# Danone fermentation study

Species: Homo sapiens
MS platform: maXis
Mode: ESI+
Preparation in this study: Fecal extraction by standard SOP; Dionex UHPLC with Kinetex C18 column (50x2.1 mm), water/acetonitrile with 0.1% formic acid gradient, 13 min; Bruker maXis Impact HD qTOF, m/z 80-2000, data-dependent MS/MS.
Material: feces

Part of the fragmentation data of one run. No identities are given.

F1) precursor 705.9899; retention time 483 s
```
124.0791 / 12
133.0889 / 22
158.9652 / 32
166.0885 / 12
200.9660 / 11
210.1102 / 11
226.9056 / 10
226.9559 / 36
228.1318 / 10
254.1376 / 10
271.1240 / 10
298.1708 / 12
311.1530 / 12
365.1372 / 62
366.1530 / 15
393.3011 / 14
507.1113 / 10
509.2412 / 11
510.2998 / 13
566.9036 / 15
644.2133 / 10
654.1013 / 10
697.4820 / 22
697.9672 / 17
698.9999 / 11
702.4008 / 11
702.4920 / 15
702.7515 / 12
703.4818 / 47
703.9619 / 12
704.4438 / 12
704.4858 / 14
705.9854 / 100
```

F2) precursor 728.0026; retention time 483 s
```
87.0449 / 44
89.0634 / 25
99.0806 / 30
184.8888 / 33
206.1356 / 29
215.1489 / 31
216.9266 / 39
287.1474 / 38
309.2512 / 25
314.7456 / 28
329.2106 / 26
359.3311 / 34
369.2343 / 30
388.2580 / 40
421.2411 / 33
427.8056 / 28
475.2842 / 35
514.3631 / 28
646.7820 / 31
651.3930 / 25
686.0195 / 36
686.4250 / 26
692.9279 / 49
698.3483 / 26
699.4875 / 68
720.4979 / 70
724.4815 / 32
724.5259 / 31
725.4266 / 40
725.4785 / 81
725.5645 / 25
725.8417 / 83
725.9216 / 31
726.1588 / 58
726.2669 / 27
726.4938 / 100
```

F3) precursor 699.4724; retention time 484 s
```
101.0982 / 2
115.0768 / 1
117.0916 / 3
186.1270 / 2
226.9505 / 2
337.1050 / 1
350.2240 / 1
364.2009 / 1
389.2481 / 1
398.3045 / 1
447.2896 / 2
505.3372 / 2
563.3917 / 2
603.3952 / 1
621.4122 / 1
664.4373 / 1
664.9406 / 2
688.4975 / 2
696.0049 / 1
696.4890 / 1
697.0015 / 2
697.4333 / 2
697.4972 / 3
697.7027 / 1
699.4789 / 100
```

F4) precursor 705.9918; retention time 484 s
```
89.0606 / 18
127.1041 / 17
144.0792 / 15
158.9643 / 21
159.9662 / 22
175.1339 / 21
184.8925 / 16
226.9531 / 72
283.1724 / 19
292.1913 / 17
294.9395 / 15
312.1234 / 20
336.8072 / 18
357.2767 / 16
362.9207 / 17
365.1400 / 100
366.1487 / 47
393.2578 / 16
430.9174 / 40
532.8019 / 17
609.9202 / 20
624.9766 / 18
625.3907 / 16
644.4009 / 16
663.4199 / 20
671.2695 / 19
693.4249 / 23
697.8649 / 20
697.9709 / 18
701.9777 / 27
702.4086 / 19
702.5629 / 31
703.1193 / 20
703.4893 / 54
703.5384 / 57
705.9875 / 70
```

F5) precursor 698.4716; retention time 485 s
```
115.0764 / 4
215.1458 / 9
226.9600 / 5
244.1604 / 3
302.2026 / 7
303.7139 / 3
331.2144 / 5
332.2341 / 3
360.2486 / 3
430.9175 / 2
447.2810 / 2
505.3370 / 5
561.3619 / 3
621.1718 / 3
624.8889 / 2
664.4375 / 9
664.9382 / 4
675.4330 / 2
688.4910 / 3
689.0057 / 4
693.6315 / 2
695.4576 / 4
695.5294 / 2
695.9342 / 3
696.4199 / 2
696.4728 / 3
698.4704 / 100
```

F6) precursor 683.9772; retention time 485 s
```
87.0451 / 23
117.0965 / 41
135.1032 / 22
166.0910 / 24
175.1344 / 46
185.1174 / 21
233.1757 / 23
243.1686 / 24
272.1820 / 22
273.1874 / 27
276.1525 / 35
336.2755 / 35
337.0993 / 52
338.1115 / 22
365.1313 / 66
366.1473 / 91
367.1423 / 22
372.9845 / 24
375.2071 / 24
445.2726 / 58
476.0443 / 33
544.9547 / 22
585.3623 / 22
622.4559 / 24
659.4329 / 21
675.4671 / 43
679.4351 / 32
680.4206 / 22
681.4300 / 45
682.0921 / 22
682.4301 / 26
683.9683 / 100
```

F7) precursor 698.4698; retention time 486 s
```
115.0743 / 3
117.0880 / 3
158.9638 / 4
177.1216 / 2
191.1281 / 2
200.1016 / 2
226.9523 / 6
329.2382 / 3
343.2458 / 3
360.2525 / 2
373.2610 / 2
430.9037 / 3
465.2231 / 2
481.2892 / 2
563.3849 / 3
621.3966 / 3
664.4418 / 11
664.9350 / 16
665.4430 / 6
679.5789 / 2
688.4799 / 2
695.4672 / 6
695.9780 / 3
696.0969 / 3
696.4874 / 6
698.4717 / 100
```

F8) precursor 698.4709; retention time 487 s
```
87.0483 / 3
99.0816 / 5
115.0749 / 2
117.0962 / 3
214.1346 / 3
243.1343 / 4
303.2348 / 3
337.1101 / 6
345.2330 / 3
361.7429 / 5
430.9119 / 4
561.3617 / 3
563.3659 / 3
598.3662 / 4
602.2404 / 3
603.3370 / 3
634.4556 / 3
639.4649 / 3
664.4283 / 6
664.9399 / 7
665.4484 / 10
666.4354 / 4
692.0298 / 3
694.4736 / 4
695.0342 / 3
695.3939 / 3
695.4545 / 3
695.5104 / 4
695.9380 / 3
695.9838 / 4
698.4681 / 100
```

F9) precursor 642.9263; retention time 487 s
```
639.9492 / 12
640.4100 / 100
640.9129 / 57
641.4133 / 25
642.9290 / 66
```

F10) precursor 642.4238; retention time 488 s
```
639.9498 / 11
640.4128 / 100
640.9119 / 75
642.4244 / 71
```

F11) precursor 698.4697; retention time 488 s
```
84.0909 / 3
99.0870 / 5
184.8740 / 3
226.9474 / 5
227.1344 / 4
244.1599 / 4
245.1500 / 4
273.1918 / 5
287.1369 / 3
321.0652 / 4
337.1043 / 5
359.0238 / 4
383.1930 / 3
384.3315 / 13
393.8303 / 3
401.3553 / 5
422.8757 / 4
425.3430 / 4
430.9050 / 5
440.3275 / 4
509.3825 / 4
561.3694 / 4
562.3599 / 4
615.3184 / 3
617.4539 / 4
664.4547 / 8
665.5988 / 6
683.6018 / 4
695.4677 / 5
695.9998 / 5
696.4756 / 5
696.8358 / 3
698.4692 / 100
```

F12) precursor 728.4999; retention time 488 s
```
81.0333 / 2
83.0847 / 1
157.1202 / 2
161.1359 / 2
175.1298 / 2
184.8947 / 1
186.1249 / 1
206.1449 / 1
212.7548 / 1
215.1456 / 2
233.1781 / 2
244.1622 / 2
305.1635 / 1
313.2014 / 2
317.8954 / 2
331.2081 / 2
357.2656 / 1
447.3005 / 2
576.9953 / 1
626.3486 / 1
627.5743 / 2
641.4176 / 2
717.5192 / 2
718.0143 / 2
724.4659 / 2
724.5042 / 2
724.6193 / 6
724.9722 / 5
725.4744 / 4
725.6066 / 5
725.8406 / 4
726.0220 / 7
726.1819 / 1
726.5175 / 6
726.6120 / 1
728.4988 / 100
```

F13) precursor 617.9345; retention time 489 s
```
89.0587 / 21
133.0895 / 48
167.0912 / 18
175.1267 / 33
177.1125 / 29
206.8897 / 20
221.1359 / 22
254.1387 / 20
321.1697 / 20
345.7340 / 27
352.8989 / 19
377.2516 / 20
441.2111 / 18
457.3942 / 18
540.4396 / 18
571.4396 / 20
582.3476 / 27
593.3860 / 20
593.7150 / 27
609.4196 / 86
609.9353 / 61
610.4318 / 29
614.3975 / 41
614.8940 / 31
615.4167 / 29
615.4706 / 52
615.5728 / 42
615.8782 / 31
615.9488 / 36
616.0187 / 18
617.9333 / 100
```

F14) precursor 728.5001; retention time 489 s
```
82.8761 / 1
99.0572 / 1
117.0909 / 2
157.1238 / 1
186.1234 / 1
215.1489 / 2
233.1696 / 1
244.1678 / 1
273.1862 / 1
357.2834 / 1
389.2469 / 1
414.2990 / 3
505.3578 / 1
563.3776 / 1
724.6049 / 3
724.9631 / 5
725.1395 / 1
725.3356 / 1
725.4443 / 2
725.4866 / 3
725.5375 / 1
725.5961 / 1
725.8371 / 2
726.0181 / 9
726.4509 / 1
726.5198 / 6
726.8330 / 1
728.4983 / 100
```

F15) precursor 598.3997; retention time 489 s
```
89.0585 / 4
118.0951 / 2
128.9579 / 2
131.0692 / 2
157.1196 / 2
159.1140 / 2
169.1997 / 2
177.1158 / 2
185.8918 / 2
226.9540 / 3
242.8604 / 2
243.7376 / 3
357.2664 / 2
362.9254 / 2
365.1423 / 2
380.2848 / 2
385.3864 / 2
518.0225 / 3
551.6505 / 2
578.1307 / 2
583.9465 / 3
587.4110 / 3
587.9126 / 2
588.4046 / 4
589.5660 / 2
595.0399 / 2
595.3773 / 2
595.6763 / 2
595.9199 / 7
596.3719 / 2
596.4213 / 3
596.8522 / 2
598.3983 / 100
```

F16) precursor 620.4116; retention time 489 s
```
87.0442 / 4
89.0495 / 3
90.9756 / 3
101.0958 / 3
117.0826 / 3
137.1046 / 3
166.0936 / 3
177.1133 / 3
226.9476 / 7
265.1601 / 3
311.3010 / 3
320.1949 / 4
358.7643 / 3
387.1944 / 3
458.9487 / 3
483.2702 / 4
484.2466 / 3
529.3395 / 3
555.3785 / 3
573.3500 / 3
574.3857 / 3
577.2253 / 4
580.6282 / 3
580.7663 / 3
588.6683 / 4
602.8864 / 4
609.4193 / 4
610.9521 / 4
616.6623 / 3
617.4202 / 9
617.4921 / 5
617.7076 / 4
617.9518 / 3
618.3864 / 6
618.4484 / 6
620.4136 / 100
```

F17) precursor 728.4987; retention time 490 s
```
117.0909 / 2
159.1388 / 1
175.1338 / 1
184.8888 / 1
226.9435 / 1
233.1764 / 1
244.1662 / 2
273.1886 / 1
302.2037 / 1
357.2788 / 1
371.2406 / 1
389.2536 / 1
414.3007 / 1
505.3434 / 1
506.3469 / 1
563.3752 / 1
717.5108 / 1
718.0021 / 1
724.4744 / 1
724.6086 / 1
724.9667 / 2
725.4002 / 1
725.4886 / 2
725.8350 / 1
726.0159 / 5
726.1631 / 1
726.5168 / 4
726.9655 / 1
728.4997 / 100
```

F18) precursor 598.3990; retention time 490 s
```
87.0471 / 2
89.0609 / 3
153.0717 / 2
156.1848 / 2
166.0899 / 2
177.1077 / 3
185.8937 / 3
215.1629 / 2
226.9534 / 4
235.1615 / 5
254.1413 / 2
296.8853 / 2
320.1888 / 2
320.6888 / 2
333.1856 / 2
333.9332 / 2
361.3020 / 2
362.9257 / 2
399.1715 / 3
443.3266 / 2
461.7646 / 3
499.3599 / 5
507.2975 / 2
524.9117 / 2
529.3171 / 3
532.2018 / 2
563.3764 / 2
569.3284 / 2
594.8540 / 2
595.3865 / 3
595.4743 / 3
595.9172 / 11
596.4370 / 6
596.6085 / 2
596.8843 / 3
598.4005 / 100
```

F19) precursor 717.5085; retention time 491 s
```
81.0307 / 15
99.0826 / 11
117.0911 / 100
118.0974 / 13
175.1355 / 42
184.8868 / 11
186.1215 / 39
215.1491 / 52
233.1735 / 30
244.1711 / 10
273.1897 / 26
291.2220 / 10
295.1733 / 8
331.2062 / 25
362.9327 / 9
387.2449 / 10
389.2520 / 15
415.7339 / 8
427.0250 / 8
445.2686 / 13
447.3063 / 12
447.9056 / 10
449.2926 / 9
483.3482 / 9
505.3372 / 24
507.0307 / 8
507.3233 / 11
554.4776 / 11
563.3876 / 22
621.4168 / 19
622.4211 / 17
647.4084 / 12
679.4728 / 12
684.4446 / 15
697.4380 / 8
715.5118 / 29
```

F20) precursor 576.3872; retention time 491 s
```
81.0730 / 2
89.0622 / 3
133.0860 / 3
144.1713 / 2
177.1176 / 3
210.1165 / 3
232.1079 / 2
232.1284 / 2
261.1075 / 3
262.1146 / 2
272.9745 / 2
276.1632 / 2
315.1682 / 2
336.2496 / 2
337.1055 / 2
338.0801 / 2
347.2494 / 2
358.2692 / 2
365.1425 / 2
366.1413 / 2
391.2005 / 2
420.9174 / 2
439.2566 / 2
439.7528 / 2
513.3665 / 2
539.2909 / 2
546.3816 / 2
558.0730 / 3
565.3904 / 3
565.9048 / 2
573.3607 / 3
573.9035 / 2
574.4124 / 8
574.4567 / 2
574.5427 / 2
576.3894 / 100
```

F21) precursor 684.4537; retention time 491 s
```
87.0433 / 6
89.0591 / 3
115.0732 / 2
175.1351 / 3
186.1247 / 4
215.1474 / 7
227.9532 / 3
260.1133 / 2
272.1593 / 4
273.1922 / 4
313.2023 / 4
337.0989 / 3
381.3787 / 3
401.2405 / 3
482.2652 / 2
541.7995 / 3
548.9104 / 3
579.3779 / 2
617.8232 / 2
632.9335 / 3
645.6281 / 4
646.6436 / 2
647.9061 / 2
659.9630 / 3
661.4003 / 2
661.4500 / 5
661.9557 / 4
680.4494 / 2
680.9346 / 2
681.4358 / 8
681.5116 / 4
681.6425 / 3
682.4663 / 4
682.5565 / 3
682.9321 / 6
684.4528 / 100
```

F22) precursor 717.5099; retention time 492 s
```
81.0304 / 29
101.0983 / 26
117.0924 / 100
157.1038 / 31
175.1351 / 32
186.1252 / 81
206.1421 / 14
214.1448 / 10
215.1471 / 40
226.9490 / 16
227.9558 / 10
233.1726 / 36
244.0371 / 10
244.1402 / 20
244.1665 / 68
273.1897 / 28
291.2115 / 19
302.2050 / 24
302.7122 / 32
313.1908 / 17
328.7657 / 10
331.2300 / 36
372.2419 / 9
389.2583 / 31
447.2904 / 38
505.3419 / 28
563.3755 / 15
621.4170 / 24
661.4653 / 13
679.4671 / 22
680.4503 / 20
684.4559 / 14
684.9470 / 9
715.4988 / 15
715.5355 / 13
```

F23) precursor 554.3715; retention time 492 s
```
89.0522 / 3
111.1127 / 2
117.0927 / 4
133.0841 / 5
139.1515 / 2
145.1058 / 2
154.0892 / 3
156.0702 / 2
158.9635 / 2
166.0958 / 2
190.9647 / 3
197.1347 / 2
212.1516 / 2
232.1358 / 3
254.1417 / 6
298.1857 / 3
340.2262 / 3
351.1303 / 2
352.0397 / 2
354.0729 / 3
378.8116 / 2
399.2839 / 2
422.0128 / 3
437.9324 / 3
465.1627 / 2
469.3639 / 2
508.0973 / 2
524.3618 / 2
543.8976 / 4
551.3928 / 20
551.4951 / 2
551.6332 / 12
551.8892 / 4
552.3953 / 12
552.6183 / 2
554.3736 / 100
```

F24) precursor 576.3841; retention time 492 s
```
89.0613 / 8
144.0776 / 4
177.1242 / 4
186.9124 / 4
188.0891 / 5
196.1436 / 5
200.8666 / 4
200.9509 / 5
226.9324 / 4
236.9854 / 4
261.1111 / 6
269.2028 / 5
271.1528 / 6
279.2276 / 4
286.9301 / 3
298.0925 / 4
302.8517 / 4
313.2397 / 4
337.1042 / 11
338.1191 / 4
339.7272 / 4
366.1327 / 4
500.4435 / 3
514.3873 / 4
516.2563 / 4
530.8127 / 6
538.8472 / 5
560.4074 / 4
566.4030 / 4
572.2236 / 4
572.3454 / 4
573.3560 / 6
573.4258 / 5
573.5204 / 5
574.3860 / 5
576.3909 / 100
```

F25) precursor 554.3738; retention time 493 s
```
87.0504 / 2
90.9782 / 2
109.1060 / 3
121.1024 / 2
133.0875 / 4
135.1092 / 2
151.1528 / 3
157.1025 / 2
159.1201 / 3
173.1304 / 3
175.1498 / 2
177.1147 / 3
201.1605 / 2
210.1213 / 4
226.9568 / 3
249.1408 / 2
303.2078 / 2
330.7511 / 2
336.2616 / 3
337.0895 / 3
417.7494 / 2
428.7637 / 2
474.4091 / 2
510.3378 / 2
543.3795 / 7
543.8989 / 4
551.3906 / 4
551.4688 / 2
551.6326 / 7
551.8964 / 6
552.3958 / 6
552.6363 / 3
554.3740 / 100
```

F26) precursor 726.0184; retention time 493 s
```
99.0835 / 12
101.0992 / 11
115.0738 / 12
117.0906 / 43
157.1183 / 15
175.1311 / 29
176.1398 / 12
186.1208 / 18
215.1482 / 18
233.1750 / 20
244.1636 / 12
273.1858 / 27
274.1978 / 12
331.2340 / 13
351.7382 / 11
389.2513 / 32
447.2936 / 30
487.3221 / 13
505.3262 / 20
563.3867 / 33
621.4127 / 12
717.5068 / 19
718.5117 / 11
722.5858 / 63
723.3834 / 22
723.4476 / 17
723.5926 / 37
724.4006 / 24
724.4703 / 100
726.0225 / 74
```

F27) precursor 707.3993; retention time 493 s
```
87.0491 / 14
111.0891 / 10
117.0907 / 36
131.0325 / 9
137.1072 / 13
166.1292 / 14
184.8941 / 9
226.9563 / 9
233.1725 / 30
262.1979 / 11
294.9553 / 9
312.8400 / 9
322.8897 / 10
365.1368 / 57
366.1396 / 30
403.2196 / 9
407.3357 / 9
465.1319 / 10
465.3583 / 10
505.2697 / 10
577.2573 / 9
600.4401 / 9
639.0191 / 9
651.3239 / 10
652.3402 / 13
703.4918 / 9
703.5391 / 16
703.6654 / 20
703.9540 / 12
704.4628 / 13
704.5278 / 9
704.6288 / 16
705.4700 / 27
705.6327 / 11
705.6643 / 9
707.3979 / 100
```

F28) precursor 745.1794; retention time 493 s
```
117.0962 / 5
267.1784 / 12
274.1940 / 5
306.1937 / 4
322.7350 / 4
389.2507 / 9
409.7688 / 5
447.3097 / 4
467.3192 / 5
484.5503 / 4
505.3421 / 6
515.4143 / 5
554.3582 / 5
612.4020 / 7
621.4442 / 7
679.4586 / 6
712.1200 / 5
714.9895 / 6
726.2950 / 5
738.5119 / 5
740.9717 / 5
742.4639 / 7
743.1923 / 5
743.4817 / 9
743.5226 / 17
745.1835 / 100
```

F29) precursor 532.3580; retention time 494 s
```
87.0437 / 1
89.0618 / 5
97.0893 / 1
133.0869 / 4
157.1200 / 1
166.0909 / 3
184.8912 / 1
188.1078 / 3
200.9452 / 1
210.1191 / 2
226.9488 / 2
261.1209 / 1
276.1622 / 2
336.2594 / 1
337.0944 / 3
339.1143 / 2
362.9197 / 1
395.2361 / 3
396.2231 / 1
420.9899 / 1
425.3549 / 1
453.2621 / 2
458.3227 / 2
521.3691 / 4
521.4063 / 2
521.8644 / 2
522.8641 / 1
529.8705 / 1
530.3687 / 4
530.8505 / 2
532.3595 / 100
```

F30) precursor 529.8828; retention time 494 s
```
89.0599 / 93
90.9826 / 46
116.9886 / 31
122.0627 / 41
132.9854 / 42
158.9558 / 68
174.1086 / 45
188.1071 / 100
200.9476 / 41
201.1290 / 46
219.1141 / 37
254.1406 / 35
293.2477 / 35
299.2364 / 41
320.8572 / 32
329.0021 / 30
336.9280 / 42
359.2150 / 38
363.2089 / 39
380.7490 / 45
390.8898 / 39
395.2241 / 80
513.8929 / 55
519.3791 / 41
522.3533 / 32
527.3278 / 81
527.3967 / 55
527.5443 / 41
```
